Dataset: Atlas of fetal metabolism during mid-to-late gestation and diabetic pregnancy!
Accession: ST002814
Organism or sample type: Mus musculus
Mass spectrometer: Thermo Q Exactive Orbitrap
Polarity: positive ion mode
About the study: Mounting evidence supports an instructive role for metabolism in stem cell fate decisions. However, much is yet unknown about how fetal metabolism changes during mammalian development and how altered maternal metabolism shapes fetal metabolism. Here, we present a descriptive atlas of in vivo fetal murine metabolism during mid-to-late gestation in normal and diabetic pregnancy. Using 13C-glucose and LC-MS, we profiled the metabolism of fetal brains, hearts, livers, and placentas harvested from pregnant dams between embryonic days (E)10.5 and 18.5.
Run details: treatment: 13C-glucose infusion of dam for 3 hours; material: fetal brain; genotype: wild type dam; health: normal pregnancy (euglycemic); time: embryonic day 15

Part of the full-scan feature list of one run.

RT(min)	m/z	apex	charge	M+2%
6.87	250.0846	3.1e4	-	-
6.87	196.0798	2.7e4	-	-
6.87	124.0967	2.6e4	-	-
6.87	138.5990	2.6e4	-	-
6.87	128.0704	2.3e4	-	-
6.87	210.0965	2.0e4	-	-
6.92	267.1256	1.7e5	-	-
6.92	212.1774	1.6e5	-	-
6.92	268.1290	1.4e5	-	-
6.92	212.0147	1.2e5	-	-
6.92	523.0459	1.1e5	-	-
6.92	383.0850	9.2e4	-	-
6.92	120.0565	8.1e4	-	-
6.92	212.1110	6.4e4	-	-
6.92	203.1019	4.9e4	-	-
6.92	294.1168	2.6e4	-	-
6.97	745.1356	1.9e5	-	-
6.97	219.1331	1.2e5	-	-
6.97	223.0804	1.1e5	-	-
6.97	233.1123	8.4e4	-	-
6.97	328.1128	8.3e4	-	-
6.97	370.0933	7.1e4	-	-
6.97	240.1069	3.5e4	-	-
7.02	247.1390	1.5e5	-	-
7.02	280.0907	1.5e5	-	-
7.02	309.1277	1.4e5	-	-
7.02	385.1525	1.3e5	-	-
7.02	440.0593	5.9e4	-	-
7.02	250.1494	4.7e4	-	-
7.07	283.1089	2.0e5	-	-
7.07	184.0726	2.0e5	-	-
7.07	469.1959	1.1e5	-	-
7.07	86.0603	9.8e4	-	-
7.12	126.0279	2.0e5	-	-
7.12	250.9911	1.8e5	-	-
7.12	643.1040	1.7e5	-	-
7.12	251.0222	1.7e5	-	-
7.12	261.6038	1.5e5	-	-
7.12	398.0312	1.5e5	-	-
7.12	110.0071	1.1e5	-	-
7.12	71.0726	9.1e4	-	-
7.17	633.1517	1.7e5	-	-
7.17	90.0457	8.7e4	-	-
7.22	90.0644	1.0e5	-	-
7.27	325.1529	9.8e4	-	-
7.32	263.1911	1.7e5	-	-
7.32	263.0964	1.4e5	-	-
7.32	115.0498	1.1e5	-	-
7.37	258.0746	1.6e5	-	-
7.37	344.1660	1.0e5	-	-
7.42	177.0385	1.0e5	-	-
7.42	73.7899	1.0e5	-	-
7.53	84.0445	1.9e5	-	-
7.53	295.1512	1.6e5	-	-
7.53	152.0926	1.5e5	-	-
7.53	91.2857	9.1e4	-	-
7.58	101.0710	1.6e5	-	-
7.58	439.1584	1.1e5	-	-
7.63	358.1627	1.9e5	-	-
7.63	110.0713	1.5e5	-	-
7.63	189.1225	1.3e5	-	-
7.63	349.1162	9.5e4	-	-
7.63	519.1771	9.3e4	-	-
7.68	615.1720	1.9e5	1	-
7.68	309.1280	1.2e5	-	-
7.68	266.1223	1.1e5	-	-
7.68	273.0739	9.6e4	-	-
7.68	523.1447	9.3e4	-	-
7.73	98.9826	1.2e5	-	-
7.73	361.1813	1.2e5	-	-
7.73	513.1372	1.0e5	-	-
7.78	104.0851	1.5e5	-	-
7.78	104.0562	1.0e5	-	-
7.78	105.0855	8.5e4	-	-
7.78	106.0884	7.7e4	-	-
7.78	86.0514	6.7e4	-	-
7.78	71.0720	5.3e4	-	-
7.83	84.0447	1.8e5	-	-
7.83	148.0117	1.6e5	-	-
7.83	198.0519	1.6e5	-	-
7.83	148.0552	1.2e5	-	-
7.83	150.0462	1.1e5	-	-
7.83	175.0708	7.8e4	-	-
7.83	128.0703	7.5e4	-	-
7.83	238.0439	6.7e4	-	-
7.88	287.1354	2.0e5	-	-
7.88	309.0862	1.8e5	-	-
7.88	86.0958	1.4e5	-	-
7.88	156.0413	1.2e5	-	-
7.88	249.1074	1.2e5	-	-
7.88	367.3226	1.1e5	-	-
7.88	103.0584	8.6e4	-	-
7.88	80.9730	7.5e4	-	-
7.88	104.1059	5.0e4	-	-
7.88	85.0482	4.9e4	-	-
7.93	339.1064	1.8e5	-	-
7.93	149.0570	1.7e5	-	-
7.93	119.0895	8.9e4	-	-
7.93	71.0727	8.1e4	-	-
7.93	91.7836	8.0e4	-	-
7.93	150.0177	6.4e4	-	-
7.93	98.9809	5.3e4	-	-
7.93	148.0847	4.7e4	-	-
7.98	367.2133	1.9e5	-	-
7.98	339.1412	1.3e5	-	-
7.98	263.0535	1.1e5	-	-
7.98	353.1068	1.1e5	-	-
7.98	264.0465	9.0e4	-	-
7.98	331.0680	7.2e4	-	-
7.98	150.0750	6.1e4	-	-
7.98	146.9799	4.7e4	-	-
8.03	222.0283	1.4e5	-	-
8.03	336.1390	1.4e5	-	-
8.03	421.1094	7.4e4	-	-
8.03	361.1531	4.8e4	-	-
8.08	582.2089	1.3e5	-	-
8.08	144.0651	1.3e5	-	-
8.08	428.1771	1.3e5	-	-
8.08	176.0801	1.2e5	-	-
8.08	301.1258	1.1e5	-	-
8.08	263.0487	9.1e4	-	-
8.08	176.1163	7.3e4	-	-
8.08	113.0709	6.2e4	-	-
8.14	137.0543	1.7e5	-	-
8.14	279.1175	1.5e5	-	-
8.14	116.0341	1.4e5	-	-
8.14	88.0396	1.3e5	-	-
8.14	246.0786	1.2e5	-	-
8.14	198.0839	1.1e5	-	-
8.14	102.1279	8.6e4	-	-
8.14	177.0996	8.4e4	-	-
8.14	179.0649	7.4e4	-	-
8.14	271.1029	4.6e4	-	-
8.19	214.0103	6.3e4	-	-
8.19	387.1893	5.6e4	-	-
8.19	329.1477	4.2e4	-	-
8.19	328.1235	3.5e4	-	-
8.24	378.0679	1.9e5	-	-
8.24	184.0031	1.9e5	-	-
8.24	511.0945	1.2e5	-	-
8.24	302.0624	9.4e4	-	-
8.24	306.0571	8.5e4	-	-
8.24	349.1163	7.8e4	-	-
8.24	193.0573	7.2e4	-	-
8.24	275.0513	6.2e4	-	-
8.24	298.0956	6.0e4	-	-
8.24	250.0921	5.8e4	-	-
8.24	187.0183	4.6e4	-	-
8.24	309.0674	4.5e4	-	-
8.24	320.0727	4.3e4	-	-
8.24	284.0518	4.2e4	-	-
8.24	248.0523	3.7e4	-	-
8.24	422.2033	2.9e4	-	-
8.29	149.0827	1.6e5	-	-
8.29	282.1173	1.5e5	-	-
8.29	431.0710	1.4e5	-	-
8.29	360.1487	1.0e5	-	-
8.29	164.0549	7.6e4	-	-
8.29	359.0953	7.4e4	-	-
8.29	112.0506	6.4e4	-	-
8.29	270.0994	4.7e4	-	-
8.29	308.0639	3.7e4	-	-
8.29	140.0103	3.3e4	-	-
8.29	280.1017	2.4e4	-	-
8.29	416.0520	2.3e4	-	-
8.34	159.1122	8.5e4	-	-
8.34	310.1118	7.2e4	-	-
8.34	406.0372	4.5e4	-	-
8.34	166.1069	2.7e4	-	-
8.34	365.1043	2.4e4	-	-
8.34	143.0391	1.6e4	-	-
8.40	384.0550	9.6e4	-	-
8.40	445.0590	5.6e4	-	-
8.40	340.0264	5.1e4	-	-
8.40	442.1834	4.5e4	-	-
8.40	470.1419	3.1e4	-	-
8.40	332.1553	3.1e4	-	-
8.40	791.1515	2.8e4	-	-
8.40	191.1101	2.4e4	-	-
8.40	141.1130	2.3e4	-	-
8.40	319.1235	2.2e4	-	-
8.45	234.0241	1.5e5	-	-
8.45	819.1214	1.3e5	1	-
8.45	630.0691	8.5e4	1	-
8.45	290.0192	8.4e4	-	-
8.45	342.0682	8.3e4	-	-
8.45	205.0812	8.3e4	-	-
8.45	213.0395	7.6e4	-	-
8.45	260.0522	7.2e4	-	-
8.45	519.1770	7.0e4	-	-
8.45	519.1249	5.9e4	-	-
8.45	216.0135	4.8e4	-	-
8.45	322.0360	3.7e4	-	-
8.45	315.1052	2.8e4	-	-
8.45	203.1830	2.4e4	-	-
8.45	207.1235	2.3e4	-	-
8.45	288.1177	2.3e4	-	-
8.45	193.1330	2.1e4	-	-
8.45	432.2362	2.0e4	-	-
8.50	639.0700	1.5e5	-	-
8.50	611.0968	1.3e5	1	28
8.50	615.1519	1.2e5	1	-
8.50	212.0531	7.9e4	-	-
8.50	450.0168	7.3e4	-	-
8.50	212.0784	7.1e4	-	-
8.50	255.0635	5.3e4	-	-
8.50	614.1064	5.3e4	-	-
8.50	172.0714	5.0e4	-	-
8.50	211.9598	4.5e4	-	-
8.50	248.0753	4.4e4	-	-
8.50	138.0546	3.7e4	-	-
8.50	422.0340	3.7e4	-	-
8.50	631.1326	2.6e4	-	-
8.50	506.0123	2.2e4	-	-
8.50	630.1294	2.0e4	-	-
8.50	168.0650	2.0e4	-	-
8.50	195.0159	1.9e4	-	-
8.55	146.0266	1.5e5	-	-
8.55	749.1054	1.5e5	1	-
8.55	212.0111	1.4e5	-	-
8.55	180.0862	9.5e4	-	-
8.55	400.2427	8.9e4	-	-
8.55	491.0308	7.4e4	1	-
8.55	639.1223	5.7e4	-	-
8.55	375.0426	4.2e4	-	-
8.55	148.0333	4.0e4	-	-
8.55	214.0138	3.2e4	-	-
8.55	432.0481	2.9e4	-	-
8.55	257.0410	2.8e4	-	-
8.55	111.0553	2.6e4	-	-
8.55	347.1660	2.5e4	-	-
8.55	262.0680	2.0e4	-	-
8.55	166.0970	1.8e4	-	-
8.55	118.1003	1.3e4	-	-
8.61	494.0796	1.1e5	-	-
8.61	184.1417	9.1e4	-	-
8.61	348.0688	7.6e4	-	-
8.61	890.1236	7.2e4	-	-
8.61	175.0821	7.2e4	-	-
8.61	156.0236	4.5e4	-	-
8.61	197.0379	2.6e4	-	-
8.61	427.9406	2.0e4	-	-
8.61	192.0031	2.0e4	-	-
8.61	365.2055	1.9e4	-	-
8.61	450.0035	1.7e4	-	-
8.61	256.2625	1.5e4	-	-
8.66	241.0480	2.0e5	-	-
8.66	141.9804	1.7e5	-	-
8.66	212.1259	1.6e5	-	-
8.66	710.0723	1.5e5	1	-
8.66	212.1042	1.3e5	-	-
8.66	142.0195	1.2e5	-	-
8.66	262.1024	1.0e5	1	-
8.66	851.0909	8.0e4	-	-
8.66	635.0977	6.1e4	-	-
8.66	142.0176	5.4e4	-	-
8.66	142.0490	5.3e4	-	-
8.66	156.0545	5.0e4	-	-
8.66	449.1085	4.0e4	-	-
8.66	156.0830	3.9e4	-	-
8.66	142.0354	3.7e4	-	-
8.66	422.2226	3.6e4	-	-
8.66	382.1328	3.5e4	-	-
8.66	382.0664	3.1e4	-	-
8.66	245.0412	3.1e4	-	-
8.66	380.1900	2.8e4	-	-
8.66	719.0757	2.7e4	-	-
8.66	385.0580	2.3e4	-	-
8.66	278.0974	2.2e4	-	-
8.66	205.0217	2.2e4	-	-
8.66	193.0317	1.5e4	-	-
8.66	256.1747	1.2e4	-	-
8.71	110.0713	1.7e5	-	-
8.71	220.0029	1.5e5	-	-
8.71	235.0916	1.1e5	-	-
8.71	847.1184	1.1e5	-	-
8.71	143.0231	9.5e4	-	-
8.71	466.0191	7.7e4	-	-
8.71	343.0110	7.6e4	-	-
8.71	157.0735	6.2e4	-	-
8.71	204.1337	3.4e4	-	-
8.71	217.0812	2.9e4	-	-
8.71	246.0481	2.6e4	-	-
8.71	262.0255	2.6e4	-	-
8.71	245.0888	2.5e4	-	-
8.71	220.9990	2.1e4	-	-
8.71	577.0544	1.8e4	-	-
8.71	262.1500	1.6e4	-	-
8.71	520.1799	1.5e4	-	-
8.71	234.1440	1.5e4	-	-
8.76	142.0089	1.7e5	-	-
8.76	142.0203	1.6e5	-	-
8.76	142.0213	1.2e5	-	-
8.76	446.0450	1.2e5	-	-
8.76	319.1599	8.2e4	-	-
8.76	144.9817	7.7e4	-	-
8.76	587.0653	6.1e4	-	-
8.76	146.1647	5.4e4	-	-
8.76	156.0982	5.0e4	-	-
8.76	728.0819	4.9e4	-	-
8.76	494.1313	4.8e4	-	-
8.76	607.0377	4.1e4	-	-
8.76	156.0565	4.1e4	-	-
8.76	304.1601	4.0e4	-	-
8.76	156.1276	3.7e4	-	-
8.76	305.1078	2.9e4	-	-
8.76	431.0895	2.7e4	-	-
8.76	312.1306	2.3e4	-	-
8.76	185.9897	1.7e4	-	-
8.76	144.1015	1.7e4	-	-
8.76	213.1332	1.5e4	-	-
8.76	335.1022	1.5e4	-	-
8.82	305.0261	1.9e5	-	-
8.82	349.0531	7.1e4	-	-
8.82	205.0343	5.6e4	-	-
8.82	232.1397	5.3e4	-	-
8.82	233.1488	4.9e4	-	-
8.82	219.1332	4.9e4	-	-
8.82	290.1446	4.0e4	-	-
8.82	327.0070	3.0e4	-	-
8.82	179.9817	3.0e4	-	-
8.82	409.1202	2.4e4	-	-
8.82	559.1560	1.8e4	-	-
8.82	310.1677	1.5e4	-	-
8.87	663.0582	6.9e4	-	-
8.87	291.1111	1.1e4	-	-
8.92	335.0723	1.1e5	-	-
8.92	221.0761	7.5e4	-	-
8.92	422.9769	6.2e4	-	-
8.92	522.0398	4.0e4	-	-
8.92	465.0765	3.5e4	-	-
8.92	476.0917	2.8e4	-	-
8.92	262.1383	2.7e4	-	-
8.92	308.1514	2.4e4	-	-
8.92	277.0952	2.2e4	-	-
8.92	381.0212	1.6e4	-	-
8.97	233.1123	8.5e4	-	-
8.97	248.0867	6.0e4	-	-
8.97	522.2009	4.5e4	-	-
8.97	543.0730	3.5e4	-	-
8.97	502.9425	3.3e4	-	-
8.97	247.1393	2.9e4	-	-
8.97	196.0799	2.8e4	-	-
8.97	122.0811	2.7e4	-	-
8.97	380.1566	2.5e4	-	-
8.97	329.1554	2.1e4	-	-
8.97	212.0316	2.0e4	-	-
8.97	530.1491	2.0e4	-	-
8.97	284.1327	1.8e4	-	-
8.97	304.0779	1.7e4	-	-
9.02	150.0668	1.9e5	-	-
9.02	389.1302	1.8e5	1	-
9.02	588.0843	1.3e5	-	-
9.02	205.0813	1.3e5	1	-
9.02	212.1153	8.4e4	-	-
9.02	212.1368	8.1e4	-	-
9.02	212.1323	6.5e4	-	-
9.02	203.0189	6.4e4	-	-
9.02	202.9764	5.8e4	-	-
9.02	203.0418	5.3e4	-	-
9.02	88.1124	5.3e4	-	-
9.02	617.9473	5.2e4	-	-
9.02	299.9689	5.0e4	-	-
9.02	190.0705	4.1e4	-	-
9.02	618.0714	3.9e4	-	-
9.02	618.1970	3.6e4	-	-
9.02	308.0715	3.5e4	-	-
9.02	112.0506	2.9e4	-	-
9.02	244.1173	2.7e4	-	-
9.02	203.0718	2.6e4	-	-
9.02	216.0623	2.3e4	-	-
9.02	408.0746	2.2e4	-	-
9.02	203.0321	2.2e4	-	-
9.02	171.0875	2.2e4	-	-
9.02	729.1031	2.2e4	-	-
9.02	247.0470	2.0e4	-	-
9.02	172.1095	1.6e4	-	-
9.02	136.0965	1.5e4	-	-
9.02	401.9168	1.4e4	-	-
9.02	169.1219	1.3e4	-	-
9.02	282.2205	1.2e4	-	-
9.02	306.0743	1.0e4	-	-
9.07	402.0546	1.4e5	1	-
9.07	194.1170	1.2e5	-	-
9.07	213.0935	1.0e5	-	-
9.07	285.1199	6.0e4	-	-
9.07	379.9348	5.3e4	-	-
9.07	279.6851	4.1e4	-	-
9.07	686.0600	4.1e4	-	-
9.07	545.0423	3.9e4	-	-
9.07	333.0851	3.4e4	-	-
9.07	181.0702	3.1e4	-	-
9.07	261.9842	3.0e4	-	-
9.07	132.1016	3.0e4	-	-
9.07	469.0480	2.9e4	-	-
9.07	311.0993	2.8e4	-	-
9.07	459.9003	2.7e4	-	-
9.07	179.0480	2.7e4	-	-
9.07	336.8927	2.7e4	-	-
9.07	457.9243	2.6e4	-	-
